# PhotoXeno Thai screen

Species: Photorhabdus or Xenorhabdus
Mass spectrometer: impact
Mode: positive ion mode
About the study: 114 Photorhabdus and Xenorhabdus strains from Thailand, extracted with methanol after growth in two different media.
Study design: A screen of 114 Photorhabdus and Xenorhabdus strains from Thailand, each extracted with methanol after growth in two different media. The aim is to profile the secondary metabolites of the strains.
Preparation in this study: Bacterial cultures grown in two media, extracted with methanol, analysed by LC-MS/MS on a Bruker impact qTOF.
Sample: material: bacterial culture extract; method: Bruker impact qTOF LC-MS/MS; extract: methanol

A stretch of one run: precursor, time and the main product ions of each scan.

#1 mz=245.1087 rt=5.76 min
[117.0686,29%]
[129.0690,31%]
[131.0853,21%]
[141.0697,22%]
[143.0853,17%]
[156.0907,20%]
[157.1003,18%]
[167.0855,32%]
[170.0967,23%]
[171.1166,23%]
[183.1039,14%]
[184.1121,53%]
[185.0955,26%]
[198.1273,20%]
[202.1230,32%]
[212.1071,26%]
[230.1175,100%]
[231.1205,16%]

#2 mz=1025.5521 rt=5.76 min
[120.0801,6%]
[245.1146,11%]
[342.1812,17%]
[373.1717,6%]
[427.2707,7%]
[455.2651,20%]
[472.2919,8%]
[486.2703,7%]
[555.3292,6%]
[583.3233,48%]
[584.3265,15%]
[653.4011,8%]
[781.4571,37%]
[782.4603,16%]
[827.4249,100%]
[828.4278,44%]
[829.4310,11%]
[1025.5571,64%]

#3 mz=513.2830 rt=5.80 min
[101.0700,3%]
[120.0800,3%]
[171.1492,25%]
[172.1526,2%]
[199.1441,19%]
[200.1470,2%]
[227.1025,4%]
[245.1132,100%]
[246.1167,10%]
[292.1660,4%]
[318.1818,2%]
[342.1809,6%]
[405.7076,3%]
[414.2188,21%]
[414.7209,8%]
[427.2697,2%]
[455.2652,8%]
[472.2919,3%]

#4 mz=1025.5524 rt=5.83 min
[120.0803,11%]
[245.1142,19%]
[342.1815,24%]
[355.1618,9%]
[373.1721,10%]
[427.2701,8%]
[455.2651,30%]
[472.2926,9%]
[486.2694,9%]
[583.3236,59%]
[584.3235,19%]
[653.4000,10%]
[781.4574,39%]
[782.4590,16%]
[827.4249,100%]
[828.4260,49%]
[829.4269,12%]
[1025.5576,62%]

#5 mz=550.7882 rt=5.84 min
[116.0700,19%]
[136.0754,11%]
[183.1494,8%]
[211.1437,11%]
[213.0868,7%]
[217.1320,6%]
[229.1545,14%]
[230.1137,100%]
[231.0975,13%]
[231.1158,10%]
[235.1436,14%]
[245.1275,6%]
[263.1384,10%]
[326.2072,25%]
[327.2096,6%]
[337.2245,11%]
[365.2180,16%]
[419.7274,6%]

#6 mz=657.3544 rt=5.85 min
[116.0703,6%]
[120.0798,8%]
[127.0857,7%]
[155.0809,19%]
[174.0553,17%]
[183.1492,8%]
[197.1281,8%]
[215.1384,7%]
[229.1546,100%]
[230.1137,25%]
[230.1582,11%]
[244.1289,14%]
[263.1384,7%]
[302.1500,9%]
[360.1922,17%]
[376.2229,12%]
[530.2980,8%]
[657.3614,12%]

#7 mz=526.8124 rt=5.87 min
[112.0863,12%]
[116.0700,18%]
[132.1017,9%]
[197.1291,13%]
[213.1233,14%]
[215.1389,13%]
[229.1548,100%]
[230.1582,13%]
[244.1294,18%]
[245.1155,12%]
[284.1244,9%]
[326.2075,9%]
[425.2096,31%]
[425.7059,14%]
[426.2096,8%]
[474.7425,13%]
[475.2473,10%]
[524.2778,14%]

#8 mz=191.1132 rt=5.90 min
[106.0638,3%]
[107.0594,7%]
[108.0801,7%]
[118.0648,6%]
[120.0799,4%]
[135.0541,3%]
[135.0910,13%]
[148.1109,2%]
[150.0906,3%]
[151.0866,3%]
[163.0867,100%]
[164.0901,9%]
[164.1067,10%]

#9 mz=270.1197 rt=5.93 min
[100.0747,91%]
[111.0539,10%]
[116.0485,13%]
[118.0639,22%]
[143.0599,100%]
[144.0628,10%]
[156.0799,11%]
[163.0862,60%]
[164.0895,10%]
[184.1130,14%]
[191.1176,75%]
[192.1204,13%]
[193.1343,12%]
[212.1057,19%]
[226.1340,28%]
[229.1350,15%]
[267.1855,42%]
[268.1884,9%]

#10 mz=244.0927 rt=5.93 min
[95.0839,16%]
[103.0531,12%]
[105.0685,20%]
[110.0589,19%]
[120.0799,84%]
[121.0881,13%]
[122.0959,52%]
[131.0488,10%]
[134.0960,22%]
[140.0702,12%]
[148.1123,38%]
[154.0752,10%]
[156.0791,11%]
[165.0783,44%]
[168.1007,36%]
[170.0972,11%]
[194.1173,100%]
[195.1205,22%]

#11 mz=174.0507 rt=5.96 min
[101.0372,5%]
[103.0534,6%]
[104.0480,28%]
[116.0720,3%]
[117.0562,20%]
[118.0641,50%]
[119.0667,7%]
[120.0757,2%]
[128.0487,100%]
[129.0458,7%]
[130.0386,5%]
[130.0647,5%]
[130.0953,3%]
[132.0432,94%]
[133.0462,9%]
[134.0578,3%]
[146.0601,14%]
[147.0612,2%]

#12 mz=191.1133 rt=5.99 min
[106.0641,4%]
[107.0594,6%]
[108.0798,7%]
[118.0642,7%]
[120.0792,3%]
[135.0546,2%]
[135.0911,15%]
[150.0898,2%]
[151.0860,3%]
[163.0868,100%]
[163.1221,2%]
[164.0902,8%]
[164.1062,6%]

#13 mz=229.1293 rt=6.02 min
[103.0535,27%]
[105.0695,16%]
[115.0539,29%]
[117.0690,26%]
[120.0804,60%]
[128.0614,21%]
[129.0692,49%]
[131.0858,12%]
[136.0747,13%]
[137.0830,35%]
[141.0688,28%]
[156.0804,100%]
[167.0851,24%]
[176.1309,13%]
[184.1124,67%]
[185.0964,17%]
[202.1228,14%]
[212.1061,48%]

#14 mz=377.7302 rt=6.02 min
[110.0702,7%]
[116.0695,15%]
[120.0799,8%]
[138.1273,6%]
[174.0553,20%]
[176.1283,18%]
[183.1496,13%]
[190.1264,13%]
[191.1172,6%]
[195.1496,5%]
[197.1030,5%]
[211.1443,5%]
[225.1711,9%]
[229.1546,100%]
[230.1581,11%]
[265.1650,11%]
[282.1921,32%]
[312.1894,5%]

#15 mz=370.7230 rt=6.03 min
[112.0857,6%]
[116.0702,6%]
[120.0804,8%]
[124.1112,6%]
[169.1213,17%]
[183.1191,12%]
[183.1490,5%]
[197.1034,6%]
[211.1543,11%]
[217.1337,6%]
[223.1560,5%]
[229.1546,100%]
[230.1582,10%]
[251.1507,10%]
[268.1767,33%]
[269.1792,5%]
[305.1794,6%]
[365.2293,7%]

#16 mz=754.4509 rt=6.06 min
[116.0699,14%]
[183.1488,19%]
[197.1289,15%]
[211.1435,16%]
[217.1320,11%]
[225.1715,10%]
[229.1544,53%]
[230.1131,17%]
[230.1581,9%]
[244.1294,18%]
[245.1283,10%]
[263.1390,14%]
[296.1961,13%]
[326.2069,19%]
[360.1917,46%]
[361.1953,10%]
[383.2305,10%]
[754.4579,100%]

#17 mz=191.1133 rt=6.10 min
[106.0643,3%]
[107.0595,6%]
[108.0798,7%]
[118.0644,7%]
[135.0548,2%]
[135.0912,15%]
[163.0867,100%]
[164.0901,9%]

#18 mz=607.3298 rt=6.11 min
[116.0700,17%]
[136.0760,9%]
[183.1484,6%]
[185.1650,5%]
[211.1435,8%]
[213.1594,8%]
[217.1329,10%]
[229.1549,17%]
[230.1138,100%]
[231.1169,11%]
[244.1293,6%]
[263.1403,6%]
[326.2083,16%]
[337.2226,7%]
[360.1921,7%]
[365.2174,6%]
[439.2919,31%]
[594.3234,6%]

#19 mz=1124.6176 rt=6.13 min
[342.1814,19%]
[344.1819,18%]
[455.2655,24%]
[456.2686,7%]
[472.2400,11%]
[472.2914,9%]
[486.2713,8%]
[555.3301,8%]
[583.3239,67%]
[584.3266,21%]
[653.4018,9%]
[682.3904,7%]
[781.4570,53%]
[782.4604,22%]
[926.4899,100%]
[927.4930,49%]
[928.4948,12%]
[1124.6227,83%]

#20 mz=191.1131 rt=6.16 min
[106.0640,3%]
[107.0594,7%]
[108.0798,7%]
[118.0644,7%]
[135.0549,2%]
[135.0911,14%]
[163.0867,100%]
[164.0898,9%]

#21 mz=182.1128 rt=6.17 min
[95.0712,7%]
[105.0441,6%]
[106.0642,39%]
[107.0707,7%]
[107.0844,4%]
[108.0798,100%]
[109.0831,7%]
[119.0851,9%]
[120.0800,79%]
[121.0877,87%]
[122.0924,8%]
[134.0959,14%]
[135.1029,6%]
[136.1115,96%]
[137.1148,10%]
[149.0829,9%]
[164.1071,55%]
[165.1106,6%]

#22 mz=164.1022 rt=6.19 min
[104.0484,5%]
[105.0448,8%]
[106.0642,42%]
[107.0597,22%]
[108.0428,5%]
[108.0799,100%]
[109.0836,15%]
[117.0565,10%]
[118.0649,26%]
[119.0597,10%]
[120.0803,64%]
[121.0882,52%]
[133.0765,5%]
[134.0959,11%]
[135.0543,8%]
[135.0913,26%]
[136.1113,70%]
[149.0827,12%]

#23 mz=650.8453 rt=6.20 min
[110.0706,7%]
[116.0700,15%]
[183.1496,7%]
[201.1236,18%]
[208.1082,9%]
[211.1444,9%]
[229.1542,21%]
[230.1139,100%]
[231.1154,11%]
[244.1288,27%]
[245.1131,7%]
[300.1909,18%]
[321.1924,8%]
[326.2065,8%]
[337.2232,7%]
[365.2191,9%]
[463.2552,9%]
[594.3250,11%]

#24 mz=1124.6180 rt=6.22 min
[229.1544,28%]
[230.1153,20%]
[244.1296,20%]
[342.1823,46%]
[344.1811,43%]
[365.2185,20%]
[427.2696,18%]
[455.2650,48%]
[583.3240,74%]
[584.3157,49%]
[594.3241,55%]
[781.4568,53%]
[782.4595,27%]
[827.4246,21%]
[926.4922,100%]
[927.4886,63%]
[928.4871,26%]
[1124.6237,69%]

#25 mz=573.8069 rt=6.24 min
[116.0699,46%]
[136.0762,17%]
[174.0547,51%]
[183.1490,13%]
[191.1185,14%]
[215.1393,27%]
[229.1548,100%]
[230.1139,50%]
[230.1575,15%]
[244.1288,19%]
[326.2074,37%]
[326.2447,92%]
[327.2480,19%]
[341.1829,15%]
[344.1826,12%]
[439.3281,25%]
[474.7436,34%]
[475.2389,21%]

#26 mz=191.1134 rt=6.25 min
[106.0643,3%]
[107.0596,5%]
[108.0799,6%]
[118.0643,6%]
[135.0911,12%]
[163.0866,100%]
[164.0900,9%]

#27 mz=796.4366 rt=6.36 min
[154.1588,7%]
[213.0870,5%]
[229.1546,4%]
[230.1137,100%]
[231.1166,11%]
[283.2016,24%]
[284.2043,3%]
[311.1965,55%]
[312.2002,9%]
[329.1824,7%]
[355.1860,8%]
[362.1830,4%]
[424.2803,44%]
[425.2838,9%]
[468.2696,6%]
[523.3489,26%]
[524.3523,9%]
[567.3381,6%]

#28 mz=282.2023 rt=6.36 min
[96.0795,16%]
[152.1423,29%]
[168.1387,16%]
[180.1381,66%]
[181.1421,17%]
[191.0859,58%]
[192.0930,100%]
[196.1329,23%]
[198.1491,30%]
[202.0783,26%]
[203.0852,25%]
[220.0880,86%]
[221.0918,17%]
[235.2163,20%]
[236.2010,57%]
[264.1966,29%]
[265.1796,29%]
[280.1807,51%]

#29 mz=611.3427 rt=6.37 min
[116.0697,26%]
[196.1339,16%]
[201.1233,15%]
[212.1027,9%]
[229.1545,23%]
[230.1144,15%]
[244.1292,9%]
[245.1134,100%]
[246.1171,10%]
[296.1954,10%]
[326.2083,11%]
[337.1913,11%]
[344.1808,8%]
[365.1852,7%]
[395.2656,8%]
[439.2925,6%]
[499.2954,27%]
[499.7964,16%]

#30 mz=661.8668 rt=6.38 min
[116.0699,7%]
[120.0799,19%]
[213.1240,9%]
[222.1234,5%]
[229.1547,100%]
[230.1138,12%]
[230.1579,14%]
[244.1293,15%]
[245.1138,28%]
[246.1172,6%]
[257.1499,11%]
[285.1451,6%]
[302.1498,6%]
[326.2074,40%]
[327.2124,5%]
[376.2237,14%]
[432.2145,11%]
[660.3600,32%]
